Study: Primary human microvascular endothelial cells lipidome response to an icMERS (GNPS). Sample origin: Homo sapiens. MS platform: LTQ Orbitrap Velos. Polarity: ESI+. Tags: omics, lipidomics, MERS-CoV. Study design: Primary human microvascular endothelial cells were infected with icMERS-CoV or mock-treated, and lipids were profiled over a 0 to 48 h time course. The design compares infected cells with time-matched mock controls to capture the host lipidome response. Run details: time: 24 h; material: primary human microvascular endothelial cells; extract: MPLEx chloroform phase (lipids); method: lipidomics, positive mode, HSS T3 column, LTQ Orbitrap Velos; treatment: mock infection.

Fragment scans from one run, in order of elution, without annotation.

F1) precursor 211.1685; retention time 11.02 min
mz,intensity
95.085,6
97.101,4
109.064,6
109.101,14
111.116,2
123.080,4
123.117,8
127.075,25
137.096,2
141.091,3
155.106,2
165.163,18
193.158,2
211.169,100

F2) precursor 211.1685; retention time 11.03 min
mz,intensity
57.017,2
69.096,7
83.107,12
109.099,23
123.106,13
127.072,30
129.118,2
137.111,8
141.102,6
151.187,4
155.054,8
165.150,100
193.163,20

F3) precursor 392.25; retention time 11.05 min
mz,intensity
207.113,8
224.139,4
290.184,3
306.181,13
307.184,38
308.196,100
374.243,40
392.250,17

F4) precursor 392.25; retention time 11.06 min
mz,intensity
289.223,2
290.231,2
306.253,5
307.247,16
308.217,21
374.260,100
375.060,2

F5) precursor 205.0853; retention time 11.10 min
mz,intensity
109.124,6
121.150,5
135.101,30
149.072,100
177.196,4
187.237,14

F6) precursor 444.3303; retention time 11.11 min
mz,intensity
121.064,34
133.086,55
147.080,7
165.091,51
177.112,11
209.117,26
227.127,7
233.189,18
271.153,6
277.215,32
315.179,100
321.242,3
427.304,10

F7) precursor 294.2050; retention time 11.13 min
mz,intensity
95.085,2
109.101,6
123.116,3
136.076,7
149.059,5
150.063,5
161.096,35
165.054,11
175.112,9
179.107,4
203.106,44
221.117,100
276.230,4
277.216,3

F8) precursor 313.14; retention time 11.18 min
mz,intensity
91.096,21
135.094,44
149.070,32
191.149,100
205.090,77
213.128,14
225.257,6
238.998,19
257.093,70
267.228,9
277.250,19
284.341,23
285.350,15
295.248,52

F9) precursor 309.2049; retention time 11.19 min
mz,intensity
115.063,8
162.180,4
194.116,4
221.148,26
222.131,60
253.181,29
254.174,100
264.220,12
274.253,9
277.201,9
278.215,65
282.276,5
292.215,41
293.362,5

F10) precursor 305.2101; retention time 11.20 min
mz,intensity
109.101,13
121.101,17
123.080,12
123.117,85
127.075,16
135.080,11
137.132,24
149.059,37
155.143,12
165.127,21
177.091,13
183.138,37
287.200,18
305.210,100

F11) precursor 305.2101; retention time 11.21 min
mz,intensity
123.100,40
127.021,8
137.134,7
149.097,15
151.120,6
165.143,25
177.215,6
183.156,78
245.256,6
247.210,6
249.142,14
259.281,10
269.214,12
287.209,100

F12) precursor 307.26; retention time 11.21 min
mz,intensity
95.085,6
97.064,6
97.101,7
109.101,19
121.101,6
123.116,16
125.096,6
137.132,6
149.059,6
149.132,7
151.148,5
289.216,6
289.252,7
307.262,100

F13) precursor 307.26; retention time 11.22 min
mz,intensity
109.074,13
125.136,7
149.100,15
165.204,7
179.137,7
187.182,10
193.178,10
205.201,7
231.226,13
247.171,7
249.278,12
251.220,10
271.273,23
289.293,100

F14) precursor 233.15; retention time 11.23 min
mz,intensity
107.141,12
109.098,12
121.099,9
123.109,13
135.078,76
149.087,60
163.146,100
175.140,14
177.150,81
187.214,13
189.136,12
191.207,40
205.159,36
215.138,88

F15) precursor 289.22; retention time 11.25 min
mz,intensity
149.141,11
167.182,13
203.226,5
205.225,6
215.155,11
219.192,11
227.221,11
229.159,6
231.163,16
233.145,22
243.201,16
253.243,6
261.199,9
271.219,100

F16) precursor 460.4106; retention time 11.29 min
mz,intensity
140.109,10
227.245,3
321.245,30
348.269,100
349.333,4
353.233,4
405.224,4
442.303,6
443.342,7

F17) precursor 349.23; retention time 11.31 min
mz,intensity
123.111,6
149.100,9
195.173,7
233.174,7
247.206,7
249.166,49
261.222,6
279.152,81
291.205,7
303.265,15
313.276,10
321.291,13
331.292,100
332.249,9

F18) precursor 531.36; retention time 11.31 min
mz,intensity
121.064,19
133.085,61
147.080,9
165.091,44
177.112,23
209.116,25
233.189,22
253.141,6
271.154,10
277.215,57
315.179,6
321.239,9
359.205,100
471.329,43

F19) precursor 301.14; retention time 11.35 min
mz,intensity
149.049,13
179.204,11
187.152,55
201.237,17
217.215,16
231.201,9
241.204,10
243.233,19
245.277,19
255.227,22
259.246,11
273.304,13
283.195,100
284.234,9

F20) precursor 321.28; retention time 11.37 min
mz,intensity
123.122,7
149.106,7
151.133,8
195.141,5
203.116,7
221.171,7
233.192,10
235.216,7
243.114,6
263.227,16
265.307,5
275.220,7
285.240,16
303.274,100

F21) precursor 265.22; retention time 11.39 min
mz,intensity
123.114,8
151.175,8
153.068,6
177.149,9
181.153,12
189.193,7
191.171,9
195.154,7
205.233,8
207.184,13
209.184,11
219.204,9
229.204,40
247.223,100

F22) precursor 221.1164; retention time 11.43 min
mz,intensity
133.064,2
135.080,2
137.060,3
147.080,6
151.075,8
161.096,3
165.054,42
165.091,6
175.111,5
179.106,30
193.122,6
203.106,4
203.143,6
221.117,100

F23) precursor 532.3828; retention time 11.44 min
mz,intensity
121.064,75
122.068,24
133.086,100
134.089,26
147.080,26
148.083,12
165.091,54
166.094,27
177.112,17
209.117,16
233.189,55
234.193,66
277.216,45
278.219,75

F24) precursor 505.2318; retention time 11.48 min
mz,intensity
227.203,17
383.215,9
393.305,100
399.236,9
418.394,8
445.446,8
447.464,22
449.234,10
459.497,7
467.415,41
469.561,7
487.277,72
488.346,20
496.664,9

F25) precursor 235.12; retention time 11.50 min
mz,intensity
83.118,21
109.135,8
111.096,11
113.059,9
149.075,10
151.131,47
161.188,15
165.139,83
175.157,8
177.197,12
179.100,95
193.235,25
207.180,20
217.213,100

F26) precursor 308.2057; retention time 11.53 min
mz,intensity
109.092,8
123.112,5
135.016,6
151.149,11
163.164,5
221.184,13
235.187,6
251.256,8
253.188,20
263.177,7
273.238,21
277.241,13
291.254,100
292.245,9

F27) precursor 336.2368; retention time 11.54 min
mz,intensity
122.100,6
177.203,8
195.127,13
196.144,17
235.215,10
274.253,8
278.163,9
280.301,7
291.160,51
300.171,9
301.321,10
308.301,6
318.268,100
319.253,23

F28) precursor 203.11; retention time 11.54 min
mz,intensity
135.080,1
147.080,1
161.096,25
175.075,1
175.111,8
203.106,100

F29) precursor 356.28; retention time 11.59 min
mz,intensity
227.113,100
233.095,4
234.127,8
288.115,2
300.181,5
310.324,3
311.266,2
320.275,8
321.281,8
338.407,23
339.284,71

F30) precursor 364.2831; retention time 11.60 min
mz,intensity
88.109,8
123.070,9
124.129,7
154.172,9
290.351,12
291.348,12
304.202,14
308.268,11
318.321,12
319.200,21
332.214,18
336.339,8
346.231,100
347.262,86

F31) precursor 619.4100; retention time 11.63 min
mz,intensity
121.064,23
131.070,7
133.086,100
147.080,13
165.091,41
177.112,32
209.117,18
221.138,6
233.189,42
259.205,6
277.216,92
321.241,12
447.258,16
559.382,13

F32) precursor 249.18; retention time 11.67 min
mz,intensity
123.115,11
135.086,14
149.066,13
151.141,14
161.052,37
163.211,8
165.118,16
175.154,17
176.135,34
179.126,32
191.200,8
193.159,32
221.167,9
231.191,100

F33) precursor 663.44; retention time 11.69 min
mz,intensity
551.466,6
603.424,67
607.384,33
646.401,100
655.161,5

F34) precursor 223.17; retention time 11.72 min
mz,intensity
139.075,4
152.083,1
153.091,4
167.106,2
207.032,1
223.169,100

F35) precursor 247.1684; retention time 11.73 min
mz,intensity
125.096,4
135.080,4
149.059,7
149.096,4
163.075,3
163.111,5
173.096,3
175.112,3
177.091,31
191.106,18
201.127,6
203.143,4
229.158,16
247.169,100

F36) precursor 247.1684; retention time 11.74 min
mz,intensity
107.046,11
125.070,9
135.059,6
149.060,17
151.171,6
163.138,11
175.146,6
177.103,73
189.114,9
191.131,82
201.177,5
203.121,9
219.154,6
229.160,100

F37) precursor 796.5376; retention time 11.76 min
mz,intensity
121.064,25
131.070,10
133.086,100
147.080,22
149.096,11
165.091,22
175.096,7
177.112,25
191.106,6
209.117,7
233.189,76
259.205,10
275.236,6
277.215,96

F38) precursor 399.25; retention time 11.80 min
mz,intensity
98.984,6
101.096,10
124.999,3
143.010,15
199.073,100
225.088,2
243.099,5
287.067,8
299.161,28
343.129,58

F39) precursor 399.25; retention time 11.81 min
mz,intensity
199.046,15
299.119,100
299.723,4
343.117,27

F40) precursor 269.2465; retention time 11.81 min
mz,intensity
95.085,36
109.101,100
111.117,27
121.101,23
123.117,96
127.111,30
135.117,28
137.132,52
149.132,44
151.148,31
163.148,36
191.179,48
233.226,34
269.245,66

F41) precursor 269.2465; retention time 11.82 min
mz,intensity
95.097,7
109.104,35
123.106,32
127.093,39
137.129,23
149.122,8
151.144,6
163.192,12
165.147,6
177.202,11
191.174,13
225.220,8
233.224,100
251.183,64

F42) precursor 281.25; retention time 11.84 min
mz,intensity
109.113,5
123.119,10
149.182,8
151.057,7
169.152,5
205.126,10
206.099,9
207.080,26
221.222,5
223.172,13
225.148,8
235.255,7
245.181,29
263.221,100

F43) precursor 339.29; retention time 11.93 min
mz,intensity
149.056,3
151.111,7
193.230,2
197.218,3
217.140,21
269.167,3
275.253,5
279.305,3
283.124,33
285.278,4
293.221,8
303.339,13
321.246,100
322.341,4

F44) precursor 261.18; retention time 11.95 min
mz,intensity
135.153,9
149.089,13
163.189,8
177.113,18
187.165,8
191.160,65
201.193,8
203.228,11
205.170,15
215.260,7
217.242,5
219.125,5
233.220,8
243.238,100

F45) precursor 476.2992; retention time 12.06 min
mz,intensity
173.096,4
191.092,100
235.117,6
253.183,3
309.199,19
364.332,3
385.222,2
403.252,3
420.196,6
441.263,5
457.509,3
458.509,14
459.279,72

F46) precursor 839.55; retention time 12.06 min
mz,intensity
121.064,9
131.070,18
133.086,100
147.080,12
165.090,18
175.096,15
177.112,35
209.117,7
221.138,8
233.189,36
259.204,10
277.216,83
321.242,15
839.546,31

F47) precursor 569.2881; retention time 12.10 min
mz,intensity
135.064,29
173.126,4
265.092,17
283.124,7
285.160,53
325.174,59
327.197,28
457.283,5
486.328,5
497.382,14
551.454,7
552.418,6
560.464,100
561.435,4

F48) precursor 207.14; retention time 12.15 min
mz,intensity
83.102,7
95.083,9
119.066,9
121.105,10
123.094,43
133.103,10
137.161,31
149.082,15
151.113,44
161.202,11
163.104,12
165.209,14
179.228,10
189.136,100

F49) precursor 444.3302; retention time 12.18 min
mz,intensity
121.064,37
133.086,54
147.080,7
165.091,53
177.112,11
209.117,25
227.127,8
233.189,19
271.153,7
277.216,33
315.179,100
321.242,3
427.305,12

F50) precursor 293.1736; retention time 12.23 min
mz,intensity
109.101,14
121.028,2
123.117,2
127.112,1
137.096,1
149.059,45
149.132,1
209.117,2
219.101,1
237.112,5
275.163,1
275.200,1
275.237,1
293.174,100

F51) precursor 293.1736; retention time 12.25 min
mz,intensity
109.091,100
127.075,67
149.032,59
167.089,10
191.189,7
195.154,6
209.142,8
219.158,7
235.193,5
237.083,55
247.164,7
257.203,12
265.189,8
275.214,91

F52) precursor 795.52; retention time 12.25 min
mz,intensity
121.064,18
131.070,13
133.086,100
147.080,18
149.096,6
165.091,21
175.096,10
177.112,27
191.106,8
209.117,7
233.189,59
259.205,11
277.216,94
321.242,8

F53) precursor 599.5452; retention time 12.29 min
mz,intensity
140.095,5
348.273,7
460.466,59
486.570,12
487.470,100
581.559,9

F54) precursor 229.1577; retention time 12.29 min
mz,intensity
107.085,1
135.080,2
145.064,1
145.102,1
159.080,3
173.096,6
173.132,1
187.111,4
187.148,1
200.119,2
201.092,1
201.127,15
229.158,100

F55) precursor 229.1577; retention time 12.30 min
mz,intensity
109.084,14
135.116,24
145.064,11
155.080,22
169.168,30
171.155,19
173.173,63
176.219,15
183.142,16
187.212,100
193.079,25
194.108,50
201.204,75
211.155,96

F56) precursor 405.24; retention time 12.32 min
mz,intensity
155.118,2
169.133,14
170.141,57
219.124,2
291.193,12
303.181,100
321.191,8
375.250,57

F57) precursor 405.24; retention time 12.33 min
mz,intensity
169.153,7
170.138,21
303.168,100
375.232,80
387.283,7

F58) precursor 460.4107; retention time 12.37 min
mz,intensity
140.163,12
321.312,31
348.336,100
349.322,4
442.460,2
443.344,7

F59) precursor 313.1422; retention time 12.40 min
mz,intensity
91.049,26
135.085,45
149.119,28
183.088,7
184.200,6
191.124,100
205.044,91
215.260,6
239.066,16
253.112,8
257.127,14
277.329,11
284.308,29
295.187,40

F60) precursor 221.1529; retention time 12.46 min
mz,intensity
81.089,11
99.106,17
123.113,12
133.135,10
135.145,6
137.170,12
149.120,25
151.063,25
163.158,10
165.136,46
175.142,8
177.087,15
179.175,12
203.204,100
